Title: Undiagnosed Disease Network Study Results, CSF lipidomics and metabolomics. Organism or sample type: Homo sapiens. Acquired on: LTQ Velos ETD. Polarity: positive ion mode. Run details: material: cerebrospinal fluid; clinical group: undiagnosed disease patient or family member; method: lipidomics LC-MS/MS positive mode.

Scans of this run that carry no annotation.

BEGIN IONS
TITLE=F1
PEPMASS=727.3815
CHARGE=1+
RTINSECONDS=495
669.3310 100
613.2666 64
369.1831 33
557.1975 12
194.2237 7
463.1248 7
391.7674 6
390.1419 6
651.6765 6
335.2604 5
133.9427 5
380.3339 5
139.9636 5
159.0019 5
END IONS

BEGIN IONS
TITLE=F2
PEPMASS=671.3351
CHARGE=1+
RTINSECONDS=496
615.2750 100
671.3384 64
370.1856 63
559.2119 45
614.2722 42
371.1882 42
369.1825 40
558.2103 28
313.1200 17
314.1234 17
181.0261 17
315.1260 9
283.1092 7
284.1126 6
557.2030 6
245.0937 5
613.2692 4
246.0977 4
182.0295 4
285.1142 3
503.1484 3
189.0309 2
227.0466 2
183.0305 2
END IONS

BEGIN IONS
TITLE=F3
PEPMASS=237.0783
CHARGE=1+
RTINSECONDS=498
219.1461 100
171.1029 23
104.1288 16
123.1128 15
191.2064 11
159.9359 11
173.1473 9
135.1288 6
113.0433 4
220.1032 4
175.2061 4
109.1440 3
104.9948 3
169.1412 3
151.0908 3
END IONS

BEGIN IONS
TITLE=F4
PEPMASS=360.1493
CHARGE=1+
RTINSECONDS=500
343.1491 100
342.2870 50
311.1170 43
150.1595 42
119.0601 38
319.2703 34
306.3174 31
224.2775 30
237.2565 30
301.0541 29
213.1936 17
300.2369 12
198.8088 11
338.2230 10
285.8353 10
186.0342 8
340.1497 6
135.1260 3
END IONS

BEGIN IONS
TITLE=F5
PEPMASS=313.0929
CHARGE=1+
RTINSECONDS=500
227.0393 100
243.0340 60
225.0407 54
226.0431 46
209.0284 39
241.0376 29
242.0382 26
223.0272 22
207.0321 21
224.0278 19
107.0522 18
208.0327 16
181.0258 14
211.0084 8
91.0383 6
257.0570 4
227.0053 4
175.0132 4
END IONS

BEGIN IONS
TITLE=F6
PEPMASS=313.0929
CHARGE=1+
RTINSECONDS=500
225.0421 100
209.1796 71
207.0670 59
257.0926 51
223.1550 39
281.3225 28
83.1165 28
243.1078 27
208.1400 26
224.0367 18
225.9449 18
241.2246 16
227.2111 15
253.2634 14
85.0316 13
271.2891 13
211.2578 12
242.1353 10
175.0819 9
171.0229 8
89.0794 7
282.2367 5
295.3392 5
299.2412 5
277.2754 4
210.1954 4
181.0552 4
294.2837 4
231.2188 3
267.2608 3
98.0365 3
END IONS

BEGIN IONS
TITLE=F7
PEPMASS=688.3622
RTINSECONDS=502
671.2843 100
670.4971 9
602.9930 4
503.3264 4
652.2350 3
645.4156 2
628.4976 2
584.1898 2
401.9914 2
END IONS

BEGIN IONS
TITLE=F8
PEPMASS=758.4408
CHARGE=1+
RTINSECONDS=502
671.2877 100
670.3410 33
669.3118 17
740.4997 7
741.5635 7
429.0531 5
503.0352 4
671.9079 3
637.5471 3
281.1442 3
702.0818 3
673.2495 2
283.1732 2
749.6004 2
END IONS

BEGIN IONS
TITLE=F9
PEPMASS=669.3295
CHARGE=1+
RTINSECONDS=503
369.1822 100
613.2678 99
557.2055 53
669.3308 49
313.1196 28
181.0259 16
283.1089 11
245.0935 7
339.1717 3
501.1438 3
383.1978 3
189.0310 3
353.1877 3
227.0469 3
END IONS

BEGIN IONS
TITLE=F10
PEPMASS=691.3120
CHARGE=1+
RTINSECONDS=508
682.0905 100
683.0014 13
569.5920 13
570.2309 7
660.0947 6
673.5872 5
638.1536 4
364.4487 4
674.4384 3
661.1703 3
606.1334 3
313.1574 3
672.6939 3
END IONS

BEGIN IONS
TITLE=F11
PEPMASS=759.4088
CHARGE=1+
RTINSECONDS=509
402.2114 100
401.2084 88
702.3600 26
245.0934 24
241.0621 12
246.0958 11
189.0299 7
242.0653 6
392.9748 3
626.0425 3
135.1446 3
301.1584 3
508.0778 3
371.1981 3
514.4252 3
386.9366 3
190.0931 3
406.9043 3
END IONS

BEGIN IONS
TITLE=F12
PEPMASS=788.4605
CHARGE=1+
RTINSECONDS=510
401.2082 100
245.0931 20
701.3560 13
241.0623 10
189.0307 4
301.1576 4
315.1338 3
371.1983 3
769.5862 2
END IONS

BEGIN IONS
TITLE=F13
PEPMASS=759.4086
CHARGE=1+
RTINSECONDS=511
401.2082 100
245.0936 18
701.3568 15
241.0618 10
301.1560 5
189.0313 4
371.1960 3
657.5645 2
619.1106 2
END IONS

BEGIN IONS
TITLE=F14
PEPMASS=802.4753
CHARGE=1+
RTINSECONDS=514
701.2598 100
739.2188 16
709.2532 10
742.3279 5
740.3148 4
741.2543 3
702.2686 3
785.4501 2
END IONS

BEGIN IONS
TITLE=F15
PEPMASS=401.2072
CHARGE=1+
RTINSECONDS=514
245.0492 100
188.9766 36
241.0334 6
345.1059 6
301.0961 5
245.8128 2
END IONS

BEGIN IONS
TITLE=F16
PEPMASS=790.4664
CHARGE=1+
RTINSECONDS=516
703.2896 100
702.3268 47
701.3339 11
END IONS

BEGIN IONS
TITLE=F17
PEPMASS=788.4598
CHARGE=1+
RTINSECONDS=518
401.2081 100
245.0930 20
241.0616 11
701.3610 9
189.0327 4
386.9533 3
384.2511 3
207.9479 3
134.1024 3
484.0590 3
680.3168 3
505.5445 3
224.9287 3
378.7022 3
END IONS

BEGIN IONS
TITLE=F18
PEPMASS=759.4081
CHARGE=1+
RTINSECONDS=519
401.2081 100
245.0937 16
701.3578 15
241.0623 9
189.0309 4
371.1984 4
301.1565 2
END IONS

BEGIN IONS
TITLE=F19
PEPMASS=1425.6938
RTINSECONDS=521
724.2817 100
723.3130 66
725.3049 60
END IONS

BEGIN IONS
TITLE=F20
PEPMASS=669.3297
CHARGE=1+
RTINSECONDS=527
369.1824 100
613.2682 95
557.2061 54
669.3311 47
313.1198 31
181.0260 18
283.1091 13
245.0937 7
614.2744 5
501.1436 4
383.1977 3
189.0312 3
339.1716 3
227.0467 3
370.1853 3
353.1875 3
558.2081 2
END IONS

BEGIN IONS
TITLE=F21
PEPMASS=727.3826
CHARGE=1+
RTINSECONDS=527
669.3093 100
427.1797 7
709.3761 7
671.2955 7
679.3596 3
637.6989 2
END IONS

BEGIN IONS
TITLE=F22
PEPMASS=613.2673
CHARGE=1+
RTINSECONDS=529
313.1198 100
557.2063 81
613.2686 40
369.1825 27
283.1092 13
245.0938 9
501.1440 8
181.0261 7
227.0468 6
189.0311 5
327.1357 3
297.1252 3
239.0466 2
257.0572 2
END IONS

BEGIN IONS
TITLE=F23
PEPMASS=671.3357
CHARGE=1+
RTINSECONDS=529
615.2747 100
370.1854 66
671.3380 62
614.2720 50
559.2117 46
369.1824 43
371.1880 43
558.2100 33
181.0260 20
314.1231 18
313.1197 17
315.1253 9
283.1090 8
557.2057 7
284.1125 7
245.0935 6
613.2668 5
182.0293 5
246.0968 5
285.1151 3
502.1461 3
183.0303 2
227.0471 2
354.1909 2
503.1495 2
340.1739 2
384.2006 2
END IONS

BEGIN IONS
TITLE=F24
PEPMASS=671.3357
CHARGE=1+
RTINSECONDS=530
615.2120 100
614.3313 92
613.5107 15
370.2057 7
558.2133 7
559.1952 6
369.2009 6
371.1955 4
END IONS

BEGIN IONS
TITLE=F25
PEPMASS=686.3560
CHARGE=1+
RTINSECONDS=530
669.2751 100
686.3649 27
496.3254 10
431.2856 6
591.1113 3
628.4457 3
396.2652 3
457.1047 3
421.2564 3
429.7172 2
219.1742 2
255.2162 2
627.3494 2
END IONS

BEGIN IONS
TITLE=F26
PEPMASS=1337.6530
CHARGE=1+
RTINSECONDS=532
669.2819 100
613.2380 48
557.1452 13
369.2442 3
END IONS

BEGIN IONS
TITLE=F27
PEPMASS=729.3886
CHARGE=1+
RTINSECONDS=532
670.2301 100
614.1428 19
671.2560 17
669.3031 15
613.2222 6
680.1843 5
699.4596 3
415.5081 3
671.9378 3
693.2382 3
557.3940 3
655.2657 3
683.7854 3
253.1448 2
523.1724 2
712.5133 2
489.3358 2
673.4689 2
344.9987 2
END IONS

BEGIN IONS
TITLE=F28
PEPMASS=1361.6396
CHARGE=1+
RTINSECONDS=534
692.2733 100
693.2643 67
691.2801 60
END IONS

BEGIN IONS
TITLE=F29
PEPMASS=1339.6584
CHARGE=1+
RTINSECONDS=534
670.2925 100
669.2372 64
671.3014 53
614.2136 40
613.2360 37
615.2803 25
557.1510 11
558.1283 11
559.2458 7
314.1472 4
313.0196 3
END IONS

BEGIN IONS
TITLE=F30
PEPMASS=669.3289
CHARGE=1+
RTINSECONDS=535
369.1822 100
613.2679 95
557.2055 53
669.3309 44
313.1196 30
181.0259 18
283.1090 13
245.0934 8
501.1425 4
383.1979 4
227.0463 3
339.1716 3
189.0309 3
353.1871 2
END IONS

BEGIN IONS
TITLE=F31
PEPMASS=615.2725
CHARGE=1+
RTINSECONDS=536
559.2116 100
314.1231 70
615.2746 62
313.1197 56
558.2096 51
315.1252 43
370.1855 34
371.1882 22
369.1825 18
181.0259 12
284.1124 10
283.1091 10
503.1499 7
245.0934 7
502.1462 5
557.2057 5
189.0314 5
227.0466 4
246.0969 4
285.1151 4
228.0501 4
247.0992 3
182.0293 3
328.1391 3
298.1294 3
297.1263 3
239.0464 2
175.0150 2
183.0302 2
END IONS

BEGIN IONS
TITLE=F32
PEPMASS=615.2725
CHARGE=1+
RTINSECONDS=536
559.1191 100
558.1868 75
557.1668 10
370.1255 6
314.0749 4
313.0590 4
371.1098 3
615.2646 3
369.1060 3
315.0635 3
END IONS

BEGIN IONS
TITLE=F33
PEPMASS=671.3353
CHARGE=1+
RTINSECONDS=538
615.2743 100
370.1852 61
671.3376 58
559.2115 45
371.1879 42
369.1822 41
614.2712 37
558.2095 28
181.0259 17
313.1195 17
314.1231 16
315.1251 8
283.1090 7
284.1121 6
557.2057 6
245.0941 5
182.0292 5
285.1139 3
246.0969 3
183.0307 3
613.2706 2
189.0310 2
384.1994 2
END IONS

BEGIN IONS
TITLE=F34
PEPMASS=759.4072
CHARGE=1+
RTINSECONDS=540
401.2081 100
227.0676 30
575.3503 27
701.3594 22
245.0932 18
691.3112 11
363.1679 9
241.0632 8
197.0558 6
127.0154 5
301.1493 4
543.8048 4
507.0283 3
245.1244 3
125.0337 3
435.1295 3
381.8420 3
587.8037 3
432.2837 3
151.0846 3
302.2247 3
465.2188 3
107.9398 3
187.0630 3
430.4188 3
END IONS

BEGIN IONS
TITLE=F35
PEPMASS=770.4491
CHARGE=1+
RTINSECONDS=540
102.1275 100
677.2676 4
END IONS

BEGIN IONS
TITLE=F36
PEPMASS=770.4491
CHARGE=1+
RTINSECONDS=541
669.2480 100
707.3928 95
710.1670 35
712.5681 34
714.3970 32
753.5243 32
470.1249 24
649.3069 24
546.2768 21
752.4401 20
683.1666 19
722.4592 17
711.5456 16
670.3159 15
759.1097 15
685.0242 13
607.3455 12
751.7529 12
564.0892 12
734.5991 12
685.7962 12
496.2904 11
413.1300 11
468.1595 10
681.6553 10
678.5667 10
708.3527 10
702.4233 9
644.2557 9
548.2942 9
755.5791 9
552.4954 9
691.1940 9
677.2849 9
484.4722 9
626.1299 9
END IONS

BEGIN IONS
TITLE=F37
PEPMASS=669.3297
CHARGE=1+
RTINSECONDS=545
613.2682 100
369.1824 100
557.2063 55
669.3311 49
313.1198 29
181.0260 17
283.1092 12
195.0417 10
245.0936 8
501.1439 4
383.1980 4
227.0472 4
353.1877 3
189.0313 3
339.1726 3
END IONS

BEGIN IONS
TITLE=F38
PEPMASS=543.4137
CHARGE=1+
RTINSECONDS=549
198.0888 100
543.4147 52
104.1067 20
346.3328 11
139.0154 3
END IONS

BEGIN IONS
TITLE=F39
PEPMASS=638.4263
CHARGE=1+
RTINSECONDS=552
582.2955 100
354.1903 94
353.1873 75
582.2206 56
526.1700 27
165.0309 27
526.2328 24
393.0862 14
581.2939 13
297.1249 11
394.0889 11
241.0623 11
298.1283 9
525.1677 8
581.2175 7
337.0236 7
525.2294 6
242.0654 5
229.1004 4
166.0351 3
239.0845 3
184.0751 3
338.0276 2
470.1138 2
147.1169 2
END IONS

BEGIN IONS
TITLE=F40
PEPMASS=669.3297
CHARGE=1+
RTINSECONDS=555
613.2682 100
369.1848 85
557.2060 64
195.0417 50
669.3300 43
385.2135 27
313.1198 25
245.0936 17
181.0260 15
229.0989 13
283.1093 10
363.1720 7
189.0311 5
501.1435 5
165.0312 3
383.1977 3
283.1454 3
339.1715 3
299.1405 3
307.1094 2
301.1562 2
353.1879 2
227.0465 2
173.0361 2
END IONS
